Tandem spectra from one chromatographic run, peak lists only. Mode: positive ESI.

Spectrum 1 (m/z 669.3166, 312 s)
    moz=89.062, i=9
    moz=243.165, i=7
    moz=357.148, i=100
    moz=358.156, i=18
    moz=438.196, i=6
    moz=589.352, i=8
    moz=666.369, i=8
    moz=667.291, i=6
    moz=667.362, i=13
    moz=669.316, i=17

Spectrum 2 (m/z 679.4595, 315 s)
    moz=139.095, i=5
    moz=199.145, i=10
    moz=214.166, i=5
    moz=259.167, i=6
    moz=344.126, i=6
    moz=383.215, i=5
    moz=463.263, i=7
    moz=619.405, i=6
    moz=677.387, i=8
    moz=679.459, i=100

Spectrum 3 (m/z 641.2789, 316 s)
    moz=171.115, i=8
    moz=199.147, i=20
    moz=200.152, i=9
    moz=461.203, i=9
    moz=519.258, i=8
    moz=521.246, i=10
    moz=579.276, i=17
    moz=581.252, i=22
    moz=639.300, i=48
    moz=641.282, i=100

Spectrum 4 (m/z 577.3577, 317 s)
    moz=98.987, i=9
    moz=121.060, i=8
    moz=147.117, i=12
    moz=197.129, i=7
    moz=260.132, i=10
    moz=363.220, i=7
    moz=401.879, i=7
    moz=468.972, i=11
    moz=481.059, i=7
    moz=577.358, i=100

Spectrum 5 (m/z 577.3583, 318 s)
    moz=98.983, i=16
    moz=107.134, i=13
    moz=121.102, i=10
    moz=158.112, i=13
    moz=262.184, i=12
    moz=266.205, i=11
    moz=337.213, i=10
    moz=574.354, i=23
    moz=575.367, i=31
    moz=577.356, i=100

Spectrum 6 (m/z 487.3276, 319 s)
    moz=133.092, i=8
    moz=159.887, i=8
    moz=247.164, i=10
    moz=331.056, i=8
    moz=403.117, i=15
    moz=419.167, i=15
    moz=421.137, i=11
    moz=426.135, i=22
    moz=444.145, i=12
    moz=487.322, i=100

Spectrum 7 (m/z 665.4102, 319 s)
    moz=191.106, i=9
    moz=305.166, i=8
    moz=321.249, i=8
    moz=333.654, i=12
    moz=335.160, i=20
    moz=357.149, i=100
    moz=358.141, i=11
    moz=662.400, i=20
    moz=663.435, i=20
    moz=665.402, i=64

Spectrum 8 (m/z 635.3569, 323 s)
    moz=105.069, i=12
    moz=177.108, i=11
    moz=185.124, i=9
    moz=229.187, i=9
    moz=259.167, i=8
    moz=327.212, i=10
    moz=331.194, i=10
    moz=371.173, i=14
    moz=632.401, i=15
    moz=635.360, i=100

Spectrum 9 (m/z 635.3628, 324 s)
    moz=200.151, i=8
    moz=269.205, i=13
    moz=313.187, i=13
    moz=325.251, i=11
    moz=327.199, i=14
    moz=331.200, i=12
    moz=399.208, i=10
    moz=579.276, i=15
    moz=633.388, i=11
    moz=635.364, i=100

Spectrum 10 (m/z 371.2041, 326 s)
    moz=81.070, i=4
    moz=124.051, i=5
    moz=127.077, i=5
    moz=131.082, i=3
    moz=147.079, i=3
    moz=179.149, i=3
    moz=346.213, i=5
    moz=355.274, i=4
    moz=369.293, i=7
    moz=371.204, i=100

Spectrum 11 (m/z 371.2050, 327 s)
    moz=109.101, i=4
    moz=121.096, i=4
    moz=129.068, i=5
    moz=188.010, i=4
    moz=311.191, i=6
    moz=327.194, i=4
    moz=328.198, i=5
    moz=347.188, i=4
    moz=347.953, i=5
    moz=371.205, i=100

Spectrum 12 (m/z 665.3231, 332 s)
    moz=141.069, i=9
    moz=339.258, i=13
    moz=357.151, i=16
    moz=375.215, i=9
    moz=485.257, i=16
    moz=495.261, i=13
    moz=545.276, i=18
    moz=605.289, i=22
    moz=663.377, i=14
    moz=665.320, i=100

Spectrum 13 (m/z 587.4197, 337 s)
    moz=89.060, i=5
    moz=133.086, i=4
    moz=177.111, i=1
    moz=199.170, i=100
    moz=200.173, i=13
    moz=419.225, i=2
    moz=569.389, i=13
    moz=570.395, i=4
    moz=571.393, i=1
    moz=587.419, i=12

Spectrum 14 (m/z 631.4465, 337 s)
    moz=89.060, i=5
    moz=133.086, i=7
    moz=177.112, i=2
    moz=199.170, i=100
    moz=200.173, i=15
    moz=463.251, i=3
    moz=613.417, i=11
    moz=614.418, i=4
    moz=615.432, i=1
    moz=631.447, i=16

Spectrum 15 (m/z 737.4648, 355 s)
    moz=133.089, i=6
    moz=157.102, i=6
    moz=253.201, i=7
    moz=439.236, i=7
    moz=674.343, i=6
    moz=733.479, i=13
    moz=734.476, i=32
    moz=735.423, i=6
    moz=735.484, i=31
    moz=737.469, i=100

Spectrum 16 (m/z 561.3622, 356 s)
    moz=102.071, i=3
    moz=133.095, i=3
    moz=137.061, i=3
    moz=214.188, i=3
    moz=221.142, i=3
    moz=247.204, i=2
    moz=492.313, i=2
    moz=558.342, i=13
    moz=559.351, i=6
    moz=561.362, i=100

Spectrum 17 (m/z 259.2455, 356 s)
    moz=85.100, i=3
    moz=153.126, i=3
    moz=212.237, i=10
    moz=213.248, i=2
    moz=230.248, i=100
    moz=231.252, i=14
    moz=240.190, i=2
    moz=240.233, i=33
    moz=241.232, i=8
    moz=259.246, i=39

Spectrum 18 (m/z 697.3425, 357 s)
    moz=255.213, i=13
    moz=517.268, i=13
    moz=575.323, i=11
    moz=577.302, i=20
    moz=635.343, i=44
    moz=637.322, i=39
    moz=638.333, i=20
    moz=695.362, i=70
    moz=695.443, i=11
    moz=697.346, i=100

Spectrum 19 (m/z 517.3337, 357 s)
    moz=81.070, i=12
    moz=133.096, i=14
    moz=203.182, i=11
    moz=321.250, i=15
    moz=441.272, i=12
    moz=472.183, i=20
    moz=473.191, i=11
    moz=515.243, i=15
    moz=515.330, i=12
    moz=517.332, i=100

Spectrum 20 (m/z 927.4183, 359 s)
    moz=131.084, i=16
    moz=685.359, i=17
    moz=805.394, i=16
    moz=807.374, i=19
    moz=826.569, i=15
    moz=865.420, i=14
    moz=867.401, i=20
    moz=925.440, i=100
    moz=925.556, i=17
    moz=927.427, i=92

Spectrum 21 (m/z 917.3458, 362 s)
    moz=149.023, i=23
    moz=149.133, i=5
    moz=161.134, i=5
    moz=193.050, i=14
    moz=221.132, i=7
    moz=385.093, i=12
    moz=577.134, i=100
    moz=578.134, i=49
    moz=579.141, i=9
    moz=913.505, i=5

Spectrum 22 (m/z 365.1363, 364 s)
    moz=117.140, i=5
    moz=125.058, i=5
    moz=125.078, i=6
    moz=132.955, i=4
    moz=195.124, i=4
    moz=228.155, i=5
    moz=243.095, i=5
    moz=305.204, i=5
    moz=349.291, i=8
    moz=365.140, i=100

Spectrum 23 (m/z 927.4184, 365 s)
    moz=187.146, i=7
    moz=507.271, i=7
    moz=525.261, i=6
    moz=627.309, i=8
    moz=807.373, i=13
    moz=867.401, i=10
    moz=923.451, i=5
    moz=923.578, i=5
    moz=925.446, i=28
    moz=927.421, i=100

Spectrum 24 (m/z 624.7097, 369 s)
    moz=89.060, i=9
    moz=133.085, i=7
    moz=177.112, i=5
    moz=245.938, i=5
    moz=269.938, i=3
    moz=540.005, i=10
    moz=558.016, i=5
    moz=622.029, i=100
    moz=623.035, i=25
    moz=624.701, i=21

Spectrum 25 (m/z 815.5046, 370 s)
    moz=87.045, i=7
    moz=89.060, i=34
    moz=133.085, i=28
    moz=177.113, i=20
    moz=227.200, i=100
    moz=228.204, i=16
    moz=247.206, i=10
    moz=291.230, i=7
    moz=813.010, i=58
    moz=813.511, i=48

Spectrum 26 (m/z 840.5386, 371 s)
    moz=227.201, i=2
    moz=228.203, i=2
    moz=639.354, i=2
    moz=836.584, i=1
    moz=837.503, i=6
    moz=838.005, i=7
    moz=838.512, i=3
    moz=839.006, i=2
    moz=840.538, i=100

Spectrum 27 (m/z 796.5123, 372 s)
    moz=133.086, i=1
    moz=227.202, i=2
    moz=228.204, i=1
    moz=595.330, i=3
    moz=792.557, i=1
    moz=793.477, i=4
    moz=793.979, i=4
    moz=794.482, i=2
    moz=796.512, i=100

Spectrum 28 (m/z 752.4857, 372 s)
    moz=89.059, i=2
    moz=133.086, i=2
    moz=551.304, i=3
    moz=749.452, i=5
    moz=749.956, i=5
    moz=750.452, i=2
    moz=752.486, i=100

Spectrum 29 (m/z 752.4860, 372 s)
    moz=133.086, i=2
    moz=227.201, i=2
    moz=551.303, i=3
    moz=749.451, i=3
    moz=749.952, i=3
    moz=750.457, i=1
    moz=752.486, i=100

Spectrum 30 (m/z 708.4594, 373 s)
    moz=89.060, i=2
    moz=133.086, i=2
    moz=507.278, i=3
    moz=705.423, i=3
    moz=705.928, i=2
    moz=708.459, i=100

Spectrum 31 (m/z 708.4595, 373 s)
    moz=507.280, i=3
    moz=708.460, i=100

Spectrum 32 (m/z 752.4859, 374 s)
    moz=227.202, i=1
    moz=551.302, i=3
    moz=752.486, i=100

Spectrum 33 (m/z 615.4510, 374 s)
    moz=89.060, i=4
    moz=133.086, i=7
    moz=177.112, i=3
    moz=221.139, i=2
    moz=227.201, i=100
    moz=228.204, i=17
    moz=419.225, i=2
    moz=597.422, i=15
    moz=598.424, i=5
    moz=615.451, i=19

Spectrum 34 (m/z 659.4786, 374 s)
    moz=89.060, i=5
    moz=133.086, i=6
    moz=177.113, i=2
    moz=227.201, i=100
    moz=228.204, i=17
    moz=463.253, i=3
    moz=597.420, i=2
    moz=641.448, i=9
    moz=642.452, i=3
    moz=659.478, i=14

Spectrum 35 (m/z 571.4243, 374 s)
    moz=89.060, i=4
    moz=133.087, i=4
    moz=177.112, i=3
    moz=227.201, i=100
    moz=228.204, i=17
    moz=229.208, i=2
    moz=375.200, i=2
    moz=553.396, i=15
    moz=554.398, i=4
    moz=571.424, i=8

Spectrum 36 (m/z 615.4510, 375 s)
    moz=89.060, i=4
    moz=133.086, i=6
    moz=177.111, i=3
    moz=227.201, i=100
    moz=228.204, i=17
    moz=419.226, i=2
    moz=553.393, i=2
    moz=597.422, i=16
    moz=598.426, i=6
    moz=615.452, i=18

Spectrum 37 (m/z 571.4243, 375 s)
    moz=89.060, i=4
    moz=133.086, i=5
    moz=177.113, i=3
    moz=227.201, i=100
    moz=228.204, i=17
    moz=229.206, i=2
    moz=375.198, i=2
    moz=553.395, i=15
    moz=554.399, i=5
    moz=571.425, i=9

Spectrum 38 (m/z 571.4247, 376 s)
    moz=89.060, i=4
    moz=133.086, i=4
    moz=177.113, i=2
    moz=227.201, i=100
    moz=228.204, i=15
    moz=229.207, i=1
    moz=375.199, i=2
    moz=553.396, i=12
    moz=554.398, i=4
    moz=571.425, i=8

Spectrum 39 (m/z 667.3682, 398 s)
    moz=133.085, i=9
    moz=227.201, i=81
    moz=325.271, i=16
    moz=427.282, i=13
    moz=487.307, i=18
    moz=547.325, i=14
    moz=607.348, i=30
    moz=608.354, i=11
    moz=665.397, i=24
    moz=667.367, i=100

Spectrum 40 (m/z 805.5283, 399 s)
    moz=121.100, i=2
    moz=221.133, i=2
    moz=308.271, i=2
    moz=309.255, i=2
    moz=569.343, i=2
    moz=727.408, i=2
    moz=729.391, i=3
    moz=801.587, i=3
    moz=802.567, i=2
    moz=805.526, i=100

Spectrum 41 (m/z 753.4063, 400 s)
    moz=133.084, i=10
    moz=307.258, i=11
    moz=513.317, i=9
    moz=573.335, i=11
    moz=574.344, i=9
    moz=693.382, i=28
    moz=749.465, i=53
    moz=750.469, i=61
    moz=751.468, i=26
    moz=753.403, i=100

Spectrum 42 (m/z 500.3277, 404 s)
    moz=89.059, i=9
    moz=117.089, i=8
    moz=133.087, i=8
    moz=233.173, i=5
    moz=255.232, i=100
    moz=256.234, i=19
    moz=259.251, i=9
    moz=293.713, i=6
    moz=497.345, i=51
    moz=498.347, i=29

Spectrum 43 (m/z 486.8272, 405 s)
    moz=89.060, i=9
    moz=95.085, i=3
    moz=133.085, i=12
    moz=166.089, i=4
    moz=177.111, i=4
    moz=210.117, i=3
    moz=211.208, i=4
    moz=255.232, i=100
    moz=256.236, i=20
    moz=485.274, i=7

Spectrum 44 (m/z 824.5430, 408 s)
    moz=255.231, i=3
    moz=256.236, i=2
    moz=595.327, i=2
    moz=824.543, i=100

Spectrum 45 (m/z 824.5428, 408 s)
    moz=255.231, i=3
    moz=256.235, i=2
    moz=595.331, i=2
    moz=820.587, i=1
    moz=824.543, i=100

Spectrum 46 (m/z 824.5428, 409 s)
    moz=255.232, i=3
    moz=256.234, i=2
    moz=595.330, i=2
    moz=820.592, i=2
    moz=824.542, i=100

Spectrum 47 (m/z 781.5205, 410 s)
    moz=551.305, i=1
    moz=779.513, i=100
    moz=781.520, i=11

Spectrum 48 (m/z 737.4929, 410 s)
    moz=735.488, i=100
    moz=737.494, i=11

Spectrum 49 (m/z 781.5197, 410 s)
    moz=779.513, i=100
    moz=781.521, i=11

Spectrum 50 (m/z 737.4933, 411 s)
    moz=735.487, i=100
    moz=737.494, i=11

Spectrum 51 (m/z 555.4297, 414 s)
    moz=89.060, i=3
    moz=133.086, i=4
    moz=177.112, i=1
    moz=255.232, i=100
    moz=256.236, i=19
    moz=257.238, i=2
    moz=331.172, i=1
    moz=537.400, i=13
    moz=538.403, i=4
    moz=555.428, i=6

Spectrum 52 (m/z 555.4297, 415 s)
    moz=89.060, i=3
    moz=133.086, i=3
    moz=177.112, i=1
    moz=255.232, i=100
    moz=256.236, i=18
    moz=257.239, i=2
    moz=537.400, i=16
    moz=538.403, i=5
    moz=555.431, i=6

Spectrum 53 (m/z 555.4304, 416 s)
    moz=89.060, i=3
    moz=133.085, i=3
    moz=177.112, i=2
    moz=255.232, i=100
    moz=256.236, i=17
    moz=257.237, i=2
    moz=331.174, i=1
    moz=537.399, i=14
    moz=538.404, i=5
    moz=555.430, i=6

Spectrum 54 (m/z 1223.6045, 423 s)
    moz=211.151, i=11
    moz=427.304, i=11
    moz=983.530, i=18
    moz=1032.267, i=11
    moz=1103.592, i=21
    moz=1104.558, i=15
    moz=1163.592, i=18
    moz=1164.615, i=14
    moz=1197.755, i=11
    moz=1223.620, i=100

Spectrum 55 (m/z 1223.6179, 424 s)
    moz=224.152, i=10
    moz=601.425, i=10
    moz=863.490, i=17
    moz=923.503, i=12
    moz=1103.575, i=11
    moz=1104.563, i=14
    moz=1163.583, i=17
    moz=1163.631, i=22
    moz=1221.708, i=12
    moz=1223.613, i=100

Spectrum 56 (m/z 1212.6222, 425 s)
    moz=731.453, i=15
    moz=971.531, i=20
    moz=1031.575, i=13
    moz=1151.620, i=20
    moz=1152.609, i=23
    moz=1153.624, i=17
    moz=1209.635, i=53
    moz=1210.632, i=25
    moz=1210.692, i=35
    moz=1212.624, i=100

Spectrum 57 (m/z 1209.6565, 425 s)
    moz=173.136, i=50
    moz=198.139, i=40
    moz=1093.591, i=40
    moz=1150.626, i=45
    moz=1151.589, i=100
    moz=1152.585, i=44
    moz=1153.574, i=53
    moz=1206.676, i=42
    moz=1207.615, i=66
    moz=1207.672, i=51

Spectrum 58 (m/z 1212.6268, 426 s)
    moz=729.470, i=24
    moz=731.450, i=22
    moz=1031.552, i=35
    moz=1091.569, i=27
    moz=1151.595, i=52
    moz=1152.579, i=23
    moz=1208.613, i=22
    moz=1209.648, i=100
    moz=1210.636, i=84
    moz=1212.635, i=76

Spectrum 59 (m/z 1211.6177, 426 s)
    moz=185.130, i=14
    moz=1031.551, i=11
    moz=1091.576, i=18
    moz=1091.619, i=14
    moz=1150.620, i=11
    moz=1151.603, i=18
    moz=1152.618, i=18
    moz=1207.608, i=16
    moz=1209.644, i=74
    moz=1211.629, i=100

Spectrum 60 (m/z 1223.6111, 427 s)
    moz=209.134, i=11
    moz=666.771, i=9
    moz=863.484, i=11
    moz=984.528, i=10
    moz=1043.564, i=16
    moz=1103.580, i=15
    moz=1163.615, i=15
    moz=1164.590, i=21
    moz=1221.686, i=10
    moz=1223.622, i=100

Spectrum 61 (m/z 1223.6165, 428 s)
    moz=169.103, i=11
    moz=601.415, i=8
    moz=661.466, i=8
    moz=662.436, i=8
    moz=923.515, i=9
    moz=984.529, i=9
    moz=1103.559, i=11
    moz=1163.588, i=19
    moz=1164.627, i=10
    moz=1223.621, i=100

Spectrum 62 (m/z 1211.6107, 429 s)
    moz=1091.607, i=10
    moz=1092.583, i=10
    moz=1149.589, i=6
    moz=1151.604, i=15
    moz=1152.596, i=9
    moz=1153.617, i=6
    moz=1207.683, i=7
    moz=1208.677, i=8
    moz=1209.640, i=36
    moz=1211.623, i=100

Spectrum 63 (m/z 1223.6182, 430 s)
    moz=197.135, i=6
    moz=743.446, i=6
    moz=923.523, i=8
    moz=983.549, i=7
    moz=1103.578, i=8
    moz=1104.571, i=9
    moz=1163.598, i=8
    moz=1164.589, i=6
    moz=1221.650, i=6
    moz=1223.622, i=100

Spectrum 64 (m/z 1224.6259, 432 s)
    moz=225.163, i=16
    moz=375.205, i=18
    moz=863.496, i=19
    moz=1103.591, i=23
    moz=1105.595, i=25
    moz=1163.598, i=46
    moz=1164.604, i=49
    moz=1165.610, i=19
    moz=1221.652, i=21
    moz=1224.625, i=100

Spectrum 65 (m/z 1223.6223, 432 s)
    moz=683.425, i=17
    moz=863.500, i=11
    moz=983.540, i=14
    moz=1043.544, i=17
    moz=1103.583, i=10
    moz=1105.572, i=11
    moz=1163.585, i=27
    moz=1165.623, i=14
    moz=1165.668, i=10
    moz=1223.616, i=100

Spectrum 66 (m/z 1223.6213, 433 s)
    moz=207.116, i=10
    moz=623.415, i=9
    moz=983.517, i=10
    moz=1043.577, i=12
    moz=1103.567, i=9
    moz=1163.612, i=17
    moz=1164.602, i=15
    moz=1165.564, i=11
    moz=1221.601, i=12
    moz=1223.622, i=100

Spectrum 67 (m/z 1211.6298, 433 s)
    moz=729.473, i=9
    moz=1089.585, i=16
    moz=1091.571, i=12
    moz=1092.596, i=9
    moz=1149.621, i=12
    moz=1150.630, i=8
    moz=1151.576, i=18
    moz=1152.585, i=8
    moz=1209.637, i=53
    moz=1211.620, i=100

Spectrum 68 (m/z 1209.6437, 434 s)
    moz=185.131, i=37
    moz=911.529, i=25
    moz=1031.550, i=38
    moz=1089.620, i=21
    moz=1091.575, i=25
    moz=1092.588, i=30
    moz=1151.599, i=32
    moz=1152.599, i=26
    moz=1207.633, i=30
    moz=1209.645, i=100

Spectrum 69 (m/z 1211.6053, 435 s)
    moz=183.119, i=7
    moz=911.524, i=8
    moz=1091.582, i=11
    moz=1091.624, i=9
    moz=1092.557, i=6
    moz=1151.595, i=20
    moz=1152.617, i=9
    moz=1208.640, i=8
    moz=1209.636, i=47
    moz=1211.620, i=100

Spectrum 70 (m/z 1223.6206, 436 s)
    moz=207.139, i=8
    moz=287.727, i=8
    moz=1103.562, i=13
    moz=1104.582, i=8
    moz=1119.151, i=8
    moz=1163.591, i=22
    moz=1164.598, i=16
    moz=1165.605, i=10
    moz=1189.036, i=8
    moz=1223.618, i=100

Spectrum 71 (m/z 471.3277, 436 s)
    moz=88.045, i=6
    moz=97.066, i=5
    moz=133.084, i=7
    moz=137.134, i=7
    moz=236.970, i=8
    moz=284.299, i=6
    moz=307.266, i=7
    moz=393.219, i=6
    moz=469.091, i=8
    moz=471.329, i=100

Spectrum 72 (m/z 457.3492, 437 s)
    moz=121.101, i=2
    moz=165.093, i=4
    moz=232.113, i=2
    moz=261.012, i=2
    moz=284.269, i=2
    moz=307.262, i=15
    moz=381.283, i=2
    moz=399.333, i=2
    moz=455.333, i=4
    moz=457.351, i=100

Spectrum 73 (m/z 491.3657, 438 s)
    moz=89.058, i=11
    moz=103.041, i=12
    moz=133.086, i=20
    moz=143.105, i=15
    moz=171.139, i=100
    moz=199.170, i=18
    moz=283.263, i=69
    moz=285.171, i=12
    moz=488.359, i=11
    moz=489.325, i=13

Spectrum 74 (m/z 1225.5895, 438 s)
    moz=145.104, i=9
    moz=225.163, i=11
    moz=803.456, i=11
    moz=1103.569, i=11
    moz=1103.597, i=11
    moz=1163.592, i=11
    moz=1164.590, i=11
    moz=1165.596, i=9
    moz=1165.641, i=9
    moz=1223.622, i=100

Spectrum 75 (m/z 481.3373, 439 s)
    moz=89.059, i=21
    moz=133.085, i=20
    moz=155.100, i=4
    moz=177.115, i=11
    moz=199.172, i=3
    moz=239.233, i=4
    moz=283.263, i=100
    moz=284.266, i=24
    moz=285.267, i=3
    moz=479.332, i=6

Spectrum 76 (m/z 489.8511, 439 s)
    moz=89.059, i=11
    moz=95.084, i=4
    moz=133.085, i=7
    moz=175.096, i=3
    moz=177.113, i=3
    moz=221.141, i=3
    moz=239.232, i=5
    moz=283.263, i=100
    moz=284.267, i=24
    moz=488.297, i=15

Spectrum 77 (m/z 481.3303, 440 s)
    moz=89.060, i=17
    moz=102.066, i=2
    moz=124.082, i=2
    moz=133.086, i=18
    moz=177.114, i=12
    moz=178.116, i=2
    moz=221.137, i=4
    moz=239.236, i=2
    moz=283.263, i=100
    moz=284.267, i=22

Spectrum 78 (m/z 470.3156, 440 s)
    moz=85.103, i=4
    moz=89.059, i=5
    moz=133.087, i=7
    moz=134.086, i=3
    moz=177.112, i=7
    moz=221.142, i=3
    moz=239.237, i=6
    moz=283.263, i=100
    moz=284.265, i=15
    moz=470.318, i=9

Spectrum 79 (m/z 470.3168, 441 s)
    moz=89.059, i=15
    moz=95.084, i=4
    moz=137.133, i=4
    moz=166.089, i=5
    moz=177.119, i=4
    moz=239.237, i=6
    moz=240.244, i=6
    moz=283.263, i=100
    moz=284.267, i=18
    moz=470.317, i=11

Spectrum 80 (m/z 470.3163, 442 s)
    moz=83.086, i=3
    moz=89.060, i=8
    moz=95.086, i=3
    moz=99.118, i=3
    moz=133.085, i=6
    moz=166.088, i=3
    moz=239.233, i=5
    moz=283.263, i=100
    moz=284.267, i=22
    moz=470.318, i=11

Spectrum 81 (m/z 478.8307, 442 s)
    moz=89.060, i=17
    moz=133.085, i=8
    moz=171.141, i=6
    moz=177.115, i=13
    moz=199.168, i=5
    moz=210.112, i=5
    moz=239.244, i=9
    moz=255.230, i=9
    moz=283.262, i=100
    moz=284.266, i=20

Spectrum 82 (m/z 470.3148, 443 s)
    moz=123.117, i=8
    moz=137.140, i=8
    moz=157.127, i=10
    moz=199.169, i=6
    moz=239.238, i=9
    moz=254.150, i=8
    moz=283.263, i=100
    moz=284.267, i=15
    moz=467.787, i=6
    moz=470.313, i=8

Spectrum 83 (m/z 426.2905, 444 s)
    moz=81.062, i=12
    moz=95.082, i=18
    moz=97.099, i=10
    moz=99.119, i=11
    moz=133.087, i=19
    moz=177.110, i=18
    moz=239.235, i=35
    moz=283.264, i=100
    moz=284.264, i=27
    moz=322.307, i=11

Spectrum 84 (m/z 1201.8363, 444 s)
    moz=159.117, i=7
    moz=173.129, i=7
    moz=216.189, i=7
    moz=444.832, i=6
    moz=691.240, i=6
    moz=835.914, i=6
    moz=1141.622, i=14
    moz=1142.628, i=7
    moz=1197.897, i=7
    moz=1201.846, i=100

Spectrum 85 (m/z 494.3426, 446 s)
    moz=83.088, i=10
    moz=89.059, i=32
    moz=102.068, i=19
    moz=133.087, i=28
    moz=177.111, i=25
    moz=255.232, i=29
    moz=256.246, i=9
    moz=283.272, i=9
    moz=309.277, i=100
    moz=310.282, i=13

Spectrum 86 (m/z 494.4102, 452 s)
    moz=83.086, i=3
    moz=206.985, i=3
    moz=255.228, i=4
    moz=256.232, i=3
    moz=283.262, i=100
    moz=284.264, i=23
    moz=285.266, i=4
    moz=312.739, i=2
    moz=477.373, i=5
    moz=478.380, i=4

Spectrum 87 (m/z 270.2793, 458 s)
    moz=85.102, i=1
    moz=86.058, i=1
    moz=90.004, i=2
    moz=98.986, i=1
    moz=127.135, i=1
    moz=129.085, i=2
    moz=143.069, i=1
    moz=162.042, i=2
    moz=217.160, i=2
    moz=270.281, i=100

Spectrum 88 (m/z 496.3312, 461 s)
    moz=98.107, i=23
    moz=146.100, i=19
    moz=167.186, i=19
    moz=177.118, i=19
    moz=185.123, i=20
    moz=221.142, i=35
    moz=239.979, i=21
    moz=283.263, i=62
    moz=478.368, i=28
    moz=496.329, i=100

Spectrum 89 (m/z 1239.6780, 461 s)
    moz=238.170, i=17
    moz=1019.908, i=14
    moz=1119.625, i=18
    moz=1125.645, i=20
    moz=1177.658, i=23
    moz=1179.618, i=34
    moz=1236.663, i=24
    moz=1237.667, i=49
    moz=1237.767, i=18
    moz=1239.666, i=100

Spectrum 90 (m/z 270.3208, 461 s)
    moz=85.101, i=76
    moz=113.136, i=100
    moz=123.082, i=97
    moz=127.150, i=76
    moz=155.967, i=94
    moz=254.209, i=50

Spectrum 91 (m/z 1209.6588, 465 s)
    moz=133.087, i=100
    moz=183.117, i=63
    moz=729.519, i=57
    moz=772.144, i=43
    moz=1053.690, i=42
    moz=1089.676, i=50
    moz=1149.661, i=93
    moz=1150.645, i=65
    moz=1152.661, i=57
    moz=1207.649, i=76

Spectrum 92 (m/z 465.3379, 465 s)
    moz=133.059, i=43
    moz=141.135, i=46
    moz=151.150, i=39
    moz=161.083, i=43
    moz=163.150, i=43
    moz=269.255, i=38
    moz=343.342, i=39
    moz=405.294, i=100
    moz=434.263, i=42
    moz=435.382, i=50

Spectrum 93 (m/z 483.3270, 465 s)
    moz=87.044, i=3
    moz=98.981, i=3
    moz=233.179, i=3
    moz=270.076, i=4
    moz=313.275, i=3
    moz=354.997, i=4
    moz=375.206, i=3
    moz=481.352, i=100
    moz=481.549, i=5
    moz=483.328, i=96

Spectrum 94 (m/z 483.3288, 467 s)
    moz=102.077, i=3
    moz=127.147, i=4
    moz=190.119, i=3
    moz=199.088, i=6
    moz=247.168, i=4
    moz=445.308, i=3
    moz=464.322, i=4
    moz=481.273, i=4
    moz=481.350, i=100
    moz=483.332, i=36

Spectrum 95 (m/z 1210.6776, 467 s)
    moz=311.290, i=49
    moz=909.577, i=34
    moz=1030.594, i=36
    moz=1053.680, i=66
    moz=1055.718, i=33
    moz=1089.664, i=38
    moz=1149.655, i=81
    moz=1150.666, i=59
    moz=1207.692, i=100
    moz=1208.703, i=42

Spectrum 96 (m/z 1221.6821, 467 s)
    moz=199.148, i=13
    moz=207.117, i=13
    moz=235.144, i=14
    moz=1053.696, i=20
    moz=1054.684, i=18
    moz=1161.646, i=20
    moz=1162.670, i=15
    moz=1219.067, i=15
    moz=1219.604, i=16
    moz=1221.683, i=100

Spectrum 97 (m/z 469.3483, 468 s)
    moz=111.119, i=10
    moz=137.126, i=12
    moz=205.195, i=9
    moz=249.187, i=10
    moz=363.875, i=11
    moz=386.441, i=14
    moz=406.311, i=9
    moz=466.330, i=14
    moz=467.539, i=14
    moz=469.349, i=100

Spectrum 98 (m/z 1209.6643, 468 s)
    moz=201.164, i=16
    moz=227.200, i=17
    moz=969.582, i=17
    moz=1053.680, i=22
    moz=1089.641, i=18
    moz=1147.664, i=26
    moz=1149.661, i=24
    moz=1205.699, i=17
    moz=1207.699, i=42
    moz=1209.675, i=100

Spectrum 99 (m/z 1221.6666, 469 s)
    moz=87.044, i=29
    moz=133.101, i=18
    moz=201.167, i=23
    moz=209.130, i=15
    moz=237.163, i=17
    moz=473.324, i=20
    moz=983.618, i=17
    moz=1161.655, i=28
    moz=1218.778, i=15
    moz=1221.676, i=100

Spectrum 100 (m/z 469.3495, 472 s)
    moz=117.089, i=4
    moz=199.167, i=4
    moz=227.202, i=10
    moz=311.187, i=4
    moz=311.289, i=12
    moz=312.298, i=4
    moz=315.255, i=4
    moz=466.540, i=6
    moz=467.333, i=7
    moz=469.351, i=100

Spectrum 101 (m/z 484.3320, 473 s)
    moz=85.100, i=2
    moz=89.060, i=12
    moz=134.099, i=4
    moz=161.119, i=2
    moz=177.112, i=2
    moz=267.268, i=5
    moz=311.295, i=100
    moz=312.297, i=22
    moz=471.299, i=3
    moz=481.253, i=3

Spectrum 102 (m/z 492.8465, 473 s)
    moz=85.103, i=3
    moz=89.060, i=13
    moz=90.061, i=3
    moz=133.086, i=19
    moz=177.112, i=10
    moz=199.126, i=3
    moz=267.266, i=2
    moz=297.278, i=3
    moz=311.295, i=100
    moz=312.297, i=15

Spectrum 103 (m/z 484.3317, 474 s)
    moz=81.030, i=2
    moz=89.060, i=3
    moz=95.087, i=3
    moz=99.117, i=4
    moz=133.085, i=4
    moz=188.105, i=8
    moz=267.266, i=12
    moz=303.142, i=3
    moz=311.296, i=100
    moz=312.299, i=17

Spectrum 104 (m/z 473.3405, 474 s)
    moz=81.069, i=3
    moz=89.060, i=30
    moz=133.087, i=18
    moz=177.113, i=12
    moz=221.139, i=3
    moz=265.167, i=4
    moz=267.268, i=3
    moz=311.294, i=100
    moz=312.298, i=25
    moz=471.320, i=5

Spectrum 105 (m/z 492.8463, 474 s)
    moz=89.058, i=18
    moz=133.085, i=20
    moz=155.094, i=3
    moz=177.111, i=10
    moz=199.122, i=3
    moz=221.135, i=7
    moz=267.273, i=3
    moz=311.294, i=100
    moz=312.298, i=22
    moz=484.336, i=3

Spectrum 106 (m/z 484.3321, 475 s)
    moz=85.100, i=5
    moz=89.060, i=5
    moz=109.102, i=4
    moz=133.088, i=4
    moz=144.079, i=4
    moz=166.092, i=4
    moz=210.117, i=4
    moz=267.271, i=7
    moz=311.295, i=100
    moz=312.297, i=24

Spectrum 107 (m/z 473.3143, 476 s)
    moz=80.059, i=5
    moz=89.060, i=25
    moz=133.085, i=26
    moz=151.153, i=5
    moz=177.112, i=7
    moz=311.293, i=100
    moz=312.257, i=5
    moz=312.299, i=27
    moz=471.323, i=7
    moz=473.307, i=41

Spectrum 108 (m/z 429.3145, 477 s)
    moz=89.060, i=29
    moz=95.084, i=8
    moz=123.115, i=8
    moz=133.085, i=29
    moz=134.091, i=8
    moz=177.111, i=44
    moz=265.164, i=9
    moz=267.269, i=11
    moz=311.292, i=100
    moz=312.297, i=31

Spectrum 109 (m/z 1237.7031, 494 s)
    moz=201.164, i=19
    moz=518.900, i=15
    moz=583.540, i=12
    moz=759.599, i=18
    moz=1117.651, i=14
    moz=1177.705, i=16
    moz=1178.702, i=14
    moz=1235.689, i=19
    moz=1235.739, i=34
    moz=1237.719, i=100

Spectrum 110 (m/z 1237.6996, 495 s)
    moz=95.043, i=39
    moz=171.117, i=40
    moz=261.169, i=36
    moz=417.846, i=40
    moz=997.643, i=49
    moz=1057.645, i=68
    moz=1117.680, i=40
    moz=1177.699, i=44
    moz=1179.691, i=39
    moz=1235.731, i=100

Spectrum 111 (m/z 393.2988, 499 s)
    moz=90.062, i=5
    moz=109.102, i=10
    moz=149.023, i=38
    moz=150.022, i=5
    moz=161.130, i=5
    moz=167.041, i=9
    moz=217.200, i=9
    moz=268.160, i=7
    moz=281.182, i=12
    moz=393.295, i=100

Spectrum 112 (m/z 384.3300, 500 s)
    moz=87.043, i=8
    moz=88.049, i=8
    moz=129.038, i=8
    moz=147.121, i=10
    moz=199.076, i=8
    moz=321.308, i=10
    moz=338.335, i=18
    moz=341.202, i=13
    moz=382.314, i=8
    moz=384.329, i=100

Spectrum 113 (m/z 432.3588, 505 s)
    moz=98.985, i=12
    moz=110.105, i=12
    moz=151.077, i=21
    moz=164.081, i=58
    moz=176.086, i=11
    moz=189.091, i=17
    moz=191.108, i=100
    moz=228.999, i=11
    moz=325.306, i=12
    moz=432.357, i=98

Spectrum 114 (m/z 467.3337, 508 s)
    moz=99.084, i=10
    moz=155.007, i=6
    moz=228.204, i=6
    moz=270.319, i=6
    moz=390.289, i=6
    moz=407.250, i=7
    moz=433.774, i=8
    moz=464.352, i=8
    moz=465.289, i=6
    moz=467.335, i=100

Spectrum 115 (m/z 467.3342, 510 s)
    moz=89.060, i=3
    moz=91.071, i=3
    moz=98.985, i=3
    moz=231.178, i=3
    moz=244.222, i=2
    moz=267.146, i=3
    moz=284.813, i=3
    moz=403.243, i=3
    moz=464.377, i=3
    moz=467.334, i=100

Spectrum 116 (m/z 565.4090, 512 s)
    moz=154.990, i=10
    moz=177.111, i=8
    moz=227.204, i=34
    moz=282.276, i=24
    moz=283.148, i=12
    moz=283.272, i=15
    moz=299.293, i=9
    moz=310.300, i=15
    moz=311.294, i=99
    moz=565.407, i=100

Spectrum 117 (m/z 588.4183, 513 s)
    moz=87.044, i=12
    moz=199.169, i=10
    moz=215.128, i=9
    moz=227.201, i=100
    moz=228.204, i=29
    moz=233.177, i=7
    moz=311.299, i=12
    moz=312.294, i=7
    moz=585.435, i=61
    moz=586.436, i=31

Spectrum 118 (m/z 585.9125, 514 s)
    moz=123.115, i=8
    moz=133.085, i=7
    moz=227.200, i=100
    moz=228.204, i=13
    moz=255.229, i=8
    moz=345.357, i=11
    moz=403.402, i=6
    moz=465.406, i=9
    moz=525.409, i=8
    moz=585.911, i=7

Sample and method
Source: Homo sapiens
Mass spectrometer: maXis
Study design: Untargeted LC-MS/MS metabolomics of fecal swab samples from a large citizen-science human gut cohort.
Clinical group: healthy
Extract: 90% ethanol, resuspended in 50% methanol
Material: feces
Study: AmericanGut3K dataset
